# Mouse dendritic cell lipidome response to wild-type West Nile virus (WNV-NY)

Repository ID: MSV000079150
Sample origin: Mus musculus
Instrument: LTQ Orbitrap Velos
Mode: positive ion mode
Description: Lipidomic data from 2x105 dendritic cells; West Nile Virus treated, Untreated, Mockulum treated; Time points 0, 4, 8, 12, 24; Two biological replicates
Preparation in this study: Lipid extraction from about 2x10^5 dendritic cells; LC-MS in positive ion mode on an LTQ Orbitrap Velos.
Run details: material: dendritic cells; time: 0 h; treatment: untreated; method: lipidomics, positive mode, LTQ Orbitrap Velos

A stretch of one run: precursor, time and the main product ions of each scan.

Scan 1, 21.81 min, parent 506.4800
strong (>30%): 489.3330
medium (5-30%): 278.3247 279.2192 393.3841 488.4077
weak (<5%): 449.4209 461.2803 475.0923

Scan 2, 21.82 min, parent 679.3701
strong (>30%): 661.4797 662.4291
medium (5-30%): 280.1112 366.3064 367.3516 382.3094 402.4046 451.2141 452.3386 454.5330 461.1839 473.2117 476.4609 508.2370 517.4906 518.4056 539.0080 565.6573 605.6050 618.5659 619.5366 621.5182 623.4753 632.6528 635.4821 670.6445
weak (<5%): 191.0424 228.1967 296.1864 320.3270 441.4246 479.0490 559.4427 563.5170 616.4910 648.6138

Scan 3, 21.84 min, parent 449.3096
strong (>30%): 431.2973
medium (5-30%): 231.0804 301.2464 393.1259 407.3210 413.3157 421.3137 432.3391
weak (<5%): 313.1619

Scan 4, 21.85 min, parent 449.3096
strong (>30%): 431.3460
medium (5-30%): 231.1271 393.1333 407.2806 413.3612 421.4264 432.3463
weak (<5%): 149.0695 301.2973 313.2240 403.3005

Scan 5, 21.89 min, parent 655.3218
strong (>30%): 369.1865 543.1969 599.2596 655.3223
medium (5-30%): 181.0278 283.1123 313.1231 487.1330

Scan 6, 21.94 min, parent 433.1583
strong (>30%): 433.1587
medium (5-30%): 147.1184 245.0000 321.0320 377.0955
weak (<5%): 95.0267 98.9853 133.1025 151.0171 161.0743 161.1341 163.0173 189.1656 215.1452 223.0542 225.0465 225.0694 226.0499 226.9893 279.1173

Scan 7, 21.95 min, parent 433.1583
strong (>30%): 321.0548 377.1505
medium (5-30%): 215.2042 223.0781 225.0674 226.0575 245.0348 279.1121 335.2332 415.3734 416.3606
weak (<5%): 227.0215 376.1206

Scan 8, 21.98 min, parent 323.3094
strong (>30%): 269.2250 305.2363
medium (5-30%): 278.2784 282.2697 287.2864
weak (<5%): 281.2174

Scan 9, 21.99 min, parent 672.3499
strong (>30%): 654.4700 655.5276
medium (5-30%): 294.2357 350.2863 395.2684 459.2890 577.1608 616.3353 625.4993 626.3870 637.3038 641.4079 660.6483 663.5316
weak (<5%): 439.2784 467.6596 555.4692 598.4601 627.3536

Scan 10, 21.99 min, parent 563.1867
strong (>30%): 211.0024 215.1454 223.0543 271.2086 279.1174 377.0955 507.1237 563.1868
medium (5-30%): 127.0169 147.1184 159.0823 193.0432 213.1661 229.0132 241.0652 243.1770 244.9997 297.1284 315.0062 335.1805 343.0017 353.1921 359.0847 375.0278 433.1590 447.1017 451.0603 475.0969 531.1613
weak (<5%): 103.0402 155.0120 197.1345 391.1107

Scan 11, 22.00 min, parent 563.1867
strong (>30%): 507.1195
medium (5-30%): 241.1421 271.1803 279.0705 335.1685 353.1774
weak (<5%): 451.0529 507.8062

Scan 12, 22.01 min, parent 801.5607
strong (>30%): 219.1765 543.2604 561.2708
medium (5-30%): 525.2493
